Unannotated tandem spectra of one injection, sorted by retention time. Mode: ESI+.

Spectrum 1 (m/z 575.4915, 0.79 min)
{"mz": 575.4909, "i": 100}
{"mz": 376.2556, "i": 11}
{"mz": 515.1644, "i": 10}
{"mz": 200.2395, "i": 10}
{"mz": 381.2713, "i": 7}
{"mz": 195.0334, "i": 7}
{"mz": 433.1624, "i": 5}
{"mz": 183.2095, "i": 4}
{"mz": 357.2047, "i": 2}
{"mz": 235.1570, "i": 2}

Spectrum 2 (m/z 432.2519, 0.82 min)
{"mz": 387.1922, "i": 100}
{"mz": 432.2526, "i": 75}
{"mz": 331.1335, "i": 67}
{"mz": 391.1641, "i": 43}
{"mz": 415.2156, "i": 35}
{"mz": 119.0867, "i": 22}
{"mz": 238.0861, "i": 17}
{"mz": 175.0152, "i": 16}
{"mz": 390.9679, "i": 9}
{"mz": 237.0836, "i": 9}
{"mz": 275.0682, "i": 7}
{"mz": 195.0406, "i": 7}
{"mz": 116.9681, "i": 6}
{"mz": 231.0796, "i": 5}

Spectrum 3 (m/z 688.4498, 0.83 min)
{"mz": 688.4498, "i": 100}
{"mz": 195.0357, "i": 22}
{"mz": 196.0386, "i": 8}
{"mz": 682.7715, "i": 7}
{"mz": 133.0864, "i": 6}
{"mz": 686.2798, "i": 4}
{"mz": 265.1656, "i": 4}
{"mz": 277.2142, "i": 4}
{"mz": 233.1846, "i": 4}
{"mz": 121.0660, "i": 4}
{"mz": 89.0632, "i": 3}
{"mz": 629.3598, "i": 2}
{"mz": 452.1741, "i": 2}
{"mz": 177.1106, "i": 2}

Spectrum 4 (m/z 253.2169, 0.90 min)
{"mz": 195.0354, "i": 100}
{"mz": 116.9684, "i": 79}
{"mz": 59.0637, "i": 54}
{"mz": 141.0909, "i": 7}
{"mz": 134.9794, "i": 7}
{"mz": 114.9525, "i": 6}
{"mz": 235.2152, "i": 5}
{"mz": 197.1552, "i": 3}

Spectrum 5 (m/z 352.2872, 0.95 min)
{"mz": 352.2879, "i": 100}
{"mz": 299.2372, "i": 52}
{"mz": 317.2472, "i": 38}
{"mz": 292.2263, "i": 29}
{"mz": 281.2318, "i": 26}
{"mz": 232.9803, "i": 15}
{"mz": 301.2188, "i": 11}
{"mz": 185.0824, "i": 10}
{"mz": 159.1186, "i": 8}
{"mz": 154.1251, "i": 7}
{"mz": 148.8886, "i": 7}
{"mz": 335.2220, "i": 7}
{"mz": 335.3072, "i": 7}
{"mz": 334.3129, "i": 5}

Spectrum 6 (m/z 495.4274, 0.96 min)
{"mz": 495.4255, "i": 100}
{"mz": 59.0657, "i": 23}
{"mz": 195.0372, "i": 20}
{"mz": 453.1722, "i": 18}
{"mz": 437.3702, "i": 15}
{"mz": 467.2392, "i": 13}
{"mz": 217.0150, "i": 9}
{"mz": 379.0913, "i": 7}
{"mz": 437.3921, "i": 5}
{"mz": 375.1289, "i": 5}
{"mz": 337.2091, "i": 5}
{"mz": 301.2286, "i": 4}
{"mz": 260.0533, "i": 4}
{"mz": 486.8182, "i": 3}

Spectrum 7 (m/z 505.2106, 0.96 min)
{"mz": 393.0886, "i": 100}
{"mz": 449.1483, "i": 58}
{"mz": 337.0272, "i": 45}
{"mz": 195.0343, "i": 23}
{"mz": 505.2086, "i": 9}
{"mz": 488.2026, "i": 6}
{"mz": 393.1099, "i": 5}
{"mz": 154.9905, "i": 5}
{"mz": 232.9769, "i": 4}

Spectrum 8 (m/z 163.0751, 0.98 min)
{"mz": 163.0778, "i": 100}
{"mz": 105.0339, "i": 78}
{"mz": 77.0412, "i": 73}
{"mz": 51.0271, "i": 14}
{"mz": 79.0532, "i": 5}
{"mz": 50.0220, "i": 4}
{"mz": 51.0373, "i": 3}

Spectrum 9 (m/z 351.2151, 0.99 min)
{"mz": 351.2165, "i": 100}
{"mz": 185.0784, "i": 91}
{"mz": 125.0228, "i": 39}
{"mz": 277.0941, "i": 30}
{"mz": 193.0657, "i": 30}
{"mz": 291.2394, "i": 19}
{"mz": 291.1537, "i": 17}
{"mz": 333.2189, "i": 16}
{"mz": 127.0893, "i": 10}
{"mz": 199.1105, "i": 10}
{"mz": 155.0660, "i": 8}
{"mz": 267.1436, "i": 7}
{"mz": 151.1502, "i": 6}
{"mz": 333.2820, "i": 4}

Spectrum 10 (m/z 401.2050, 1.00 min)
{"mz": 59.0641, "i": 100}
{"mz": 341.0949, "i": 64}
{"mz": 240.1362, "i": 27}
{"mz": 289.0661, "i": 26}
{"mz": 59.0801, "i": 21}
{"mz": 239.1274, "i": 20}
{"mz": 327.1544, "i": 18}
{"mz": 281.0829, "i": 17}
{"mz": 324.1392, "i": 14}
{"mz": 59.0743, "i": 13}
{"mz": 149.0229, "i": 12}
{"mz": 341.1944, "i": 9}
{"mz": 239.1340, "i": 8}
{"mz": 285.0665, "i": 4}

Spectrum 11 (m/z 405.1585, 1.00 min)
{"mz": 349.0955, "i": 100}
{"mz": 405.1570, "i": 76}
{"mz": 293.0341, "i": 28}
{"mz": 175.0157, "i": 23}
{"mz": 195.0351, "i": 15}
{"mz": 116.9698, "i": 10}
{"mz": 341.2842, "i": 9}
{"mz": 175.0299, "i": 3}

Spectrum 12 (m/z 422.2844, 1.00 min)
{"mz": 349.0985, "i": 100}
{"mz": 405.1588, "i": 92}
{"mz": 293.0340, "i": 29}
{"mz": 175.0157, "i": 21}
{"mz": 381.1436, "i": 7}
{"mz": 195.0323, "i": 6}
{"mz": 422.2785, "i": 5}
{"mz": 119.0276, "i": 4}
{"mz": 403.8922, "i": 3}

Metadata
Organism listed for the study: Homo sapiens/Rattus norvegicus
Method: QTOF positive mode
Study: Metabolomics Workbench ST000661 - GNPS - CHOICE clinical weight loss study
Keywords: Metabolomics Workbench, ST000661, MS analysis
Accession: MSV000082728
